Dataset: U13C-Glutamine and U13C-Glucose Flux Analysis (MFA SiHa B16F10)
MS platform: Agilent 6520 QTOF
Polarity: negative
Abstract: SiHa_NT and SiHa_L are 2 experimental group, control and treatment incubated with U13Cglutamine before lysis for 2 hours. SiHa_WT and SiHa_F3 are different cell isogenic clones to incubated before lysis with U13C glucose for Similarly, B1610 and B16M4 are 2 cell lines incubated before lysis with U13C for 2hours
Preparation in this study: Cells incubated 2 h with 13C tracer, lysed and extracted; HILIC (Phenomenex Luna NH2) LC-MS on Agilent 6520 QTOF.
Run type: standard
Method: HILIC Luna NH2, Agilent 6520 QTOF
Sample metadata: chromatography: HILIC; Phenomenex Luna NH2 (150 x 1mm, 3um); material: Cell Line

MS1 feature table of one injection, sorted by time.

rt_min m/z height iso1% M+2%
17.55 330.993 1.4e3 - -
17.55 311.905 1.3e3 - -
17.55 358.888 1.1e3 - -
17.56 412.825 2.0e3 - -
17.56 390.965 1.3e3 - -
17.56 418.253 1.0e3 - -
17.58 448.262 1.4e3 - -
17.58 288.947 1.3e3 - -
17.58 519.328 1.2e3 - -
17.58 414.975 1.0e3 - -
17.60 384.973 1.8e3 - -
17.61 116.931 2.4e3 - -
17.61 350.864 2.3e3 29 -
17.61 312.988 1.8e3 - -
17.61 330.997 1.2e3 - -
17.61 291.105 1.0e3 - -
17.63 438.963 1.4e3 - -
17.65 193.058 2.2e3 - -
17.66 196.999 1.7e3 - -
17.66 418.249 1.2e3 - -
17.68 462.968 1.4e3 - -
17.68 482.011 1.4e3 - -
17.68 255.237 1.3e3 - -
17.68 391.574 1.2e3 63 -
17.68 177.901 9.5e2 - -
17.70 444.957 2.1e3 - -
17.70 186.976 1.7e3 - -
17.70 192.913 1.7e3 - -
17.70 157.125 1.1e3 - -
17.71 312.991 1.7e3 - -
17.71 211.002 1.4e3 - -
17.71 559.069 9.5e2 - -
17.73 406.013 1.5e3 - -
17.73 261.129 1.3e3 - -
17.73 235.113 1.2e3 - -
17.75 461.987 1.5e3 - -
17.75 489.299 1.1e3 - -
17.75 460.031 1.0e3 - -
17.76 520.006 2.5e3 - -
17.76 150.045 1.8e3 - -
17.76 543.007 1.8e3 - -
17.76 699.955 1.7e3 43 -
17.76 210.999 1.5e3 - -
17.76 438.967 1.2e3 - -
17.76 334.144 1.1e3 - -
17.76 310.992 1.0e3 - -
17.78 785.143 1.7e3 36 -
17.78 449.290 1.5e3 - -
17.78 577.969 1.3e3 - -
17.78 282.081 1.2e3 - -
17.78 202.053 1.1e3 - -
17.78 319.046 1.0e3 - -
17.80 177.038 1.9e3 - -
17.80 211.079 1.8e3 - -
17.80 289.050 1.5e3 - -
17.80 400.008 1.5e3 - -
17.80 525.993 1.2e3 - -
17.81 177.042 2.0e3 - -
17.81 545.002 1.7e3 - -
17.81 361.190 1.7e3 - -
17.81 313.898 1.0e3 - -
17.83 365.065 1.0e3 - -
17.85 673.961 1.8e3 38 -
17.86 192.073 2.4e3 - -
17.86 442.871 1.4e3 - -
17.86 597.981 1.3e3 - -
17.86 700.801 9.6e2 - -
17.88 259.923 1.9e3 - -
17.90 622.827 1.9e3 - -
17.90 186.977 1.6e3 - -
17.90 217.101 1.0e3 - -
17.91 259.027 2.0e3 - -
17.91 288.950 1.2e3 - -
17.91 519.326 1.1e3 - -
17.91 134.979 1.1e3 - -
17.95 233.049 1.7e3 - -
17.95 260.923 1.5e3 - -
17.95 399.866 1.3e3 - -
17.96 289.053 2.0e3 - -
17.96 176.929 1.4e3 - -
17.96 499.847 1.4e3 - -
17.96 455.837 1.4e3 - -
17.96 621.828 1.1e3 - -
17.98 330.909 1.4e3 - -
17.98 463.273 1.2e3 - -
18.00 286.917 1.5e3 - -
18.00 430.838 1.2e3 - -
18.00 334.148 1.2e3 - -
18.00 209.069 1.0e3 - -
18.01 448.266 1.3e3 - -
18.01 358.888 1.3e3 - -
18.01 138.939 1.1e3 - -
18.01 217.103 1.0e3 - -
18.01 347.043 9.8e2 - -
18.03 520.851 1.9e3 - -
18.03 536.811 1.6e3 - -
18.03 458.833 1.6e3 - -
18.03 416.875 1.6e3 - -
18.03 552.822 1.4e3 40 47
18.03 414.969 9.8e2 - -
18.03 491.301 9.7e2 - -
18.05 475.304 2.1e3 - -
18.05 434.973 1.7e3 43 -
18.05 442.873 1.6e3 - -
18.05 288.943 1.2e3 - -
18.05 477.286 1.2e3 - -
18.05 137.939 1.2e3 - -
18.05 354.859 1.1e3 - -
18.06 957.969 1.8e3 - -
18.06 880.024 1.4e3 - -
18.06 291.102 1.3e3 - -
18.06 134.976 1.2e3 - -
18.06 210.931 1.2e3 - -
18.06 682.792 1.2e3 - -
18.06 502.837 1.2e3 - -
18.06 363.206 1.1e3 - -
18.06 358.882 1.1e3 - -
18.06 533.814 1.0e3 - -
18.08 330.999 1.3e3 - -
18.08 538.947 1.1e3 - -
18.08 476.301 1.1e3 - -
18.08 98.955 1.1e3 - -
18.08 448.990 1.1e3 - -
18.08 643.364 1.0e3 - -
18.10 285.051 2.5e3 - -
18.10 519.332 1.2e3 - -
18.10 379.911 1.2e3 - -
18.10 463.276 1.1e3 - -
18.10 596.826 1.0e3 - -
18.10 236.995 9.7e2 - -
18.11 289.056 1.8e3 - -
18.11 656.795 1.7e3 50 -
18.11 461.291 1.6e3 - -
18.11 361.193 1.6e3 - -
18.11 544.852 1.3e3 - -
18.11 377.189 1.1e3 - -
18.13 318.889 2.4e3 22 -
18.13 441.875 2.3e3 - -
18.13 257.928 2.0e3 - -
18.13 577.821 2.0e3 - -
18.13 473.291 1.7e3 - -
18.13 501.842 1.4e3 - -
18.13 288.949 1.4e3 - -
18.13 214.917 1.3e3 - -
18.13 638.783 1.3e3 - -
18.13 489.293 1.2e3 - -
18.13 276.879 9.7e2 - -
18.15 285.052 2.6e3 - -
18.15 380.908 2.5e3 - -
18.15 214.920 1.4e3 - -
18.15 304.172 1.3e3 - -
18.15 700.801 1.1e3 - -
18.15 760.770 9.5e2 - -
18.16 444.956 2.3e3 31 -
18.16 449.291 1.7e3 - -
18.16 270.960 1.5e3 - -
18.16 345.013 1.4e3 - -
18.16 607.383 1.4e3 - -
18.16 261.127 1.4e3 - -
18.16 254.913 1.1e3 - -
18.16 334.144 1.1e3 - -
18.18 514.945 1.7e3 54 99
18.18 330.912 1.7e3 - -
18.18 176.897 1.6e3 - -
18.18 413.879 1.4e3 - -
18.18 330.993 1.3e3 - -
18.18 541.936 1.3e3 - -
18.18 462.962 1.2e3 - -
18.18 420.949 1.2e3 - -
18.18 430.843 9.8e2 - -
18.20 394.957 2.3e3 - -
18.20 301.015 2.0e3 - -
18.20 196.998 1.8e3 - -
18.20 508.952 1.1e3 - -
18.20 620.907 1.0e3 - -
18.20 138.938 9.7e2 - -
18.20 283.010 9.7e2 - -
18.21 394.953 2.3e3 - -
18.21 463.960 1.7e3 - -
18.21 218.981 1.4e3 - -
18.21 198.960 1.4e3 - -
18.21 620.912 1.1e3 - -
18.21 454.922 1.0e3 - -
18.21 482.964 9.7e2 - -
18.23 312.984 2.4e3 - -
18.23 196.995 1.8e3 - -
18.23 157.018 1.7e3 - -
18.23 400.977 1.5e3 - -
18.23 78.962 1.3e3 - -
18.23 198.956 1.3e3 - -
18.23 155.061 1.1e3 - -
18.23 283.006 9.6e2 - -
18.25 317.976 2.1e3 - -
18.25 459.308 1.6e3 - -
18.25 304.169 1.2e3 - -
18.25 463.271 1.1e3 - -
18.26 476.945 2.1e3 - -
18.26 502.932 1.3e3 - -
18.26 138.985 1.1e3 - -
18.26 475.946 1.1e3 - -
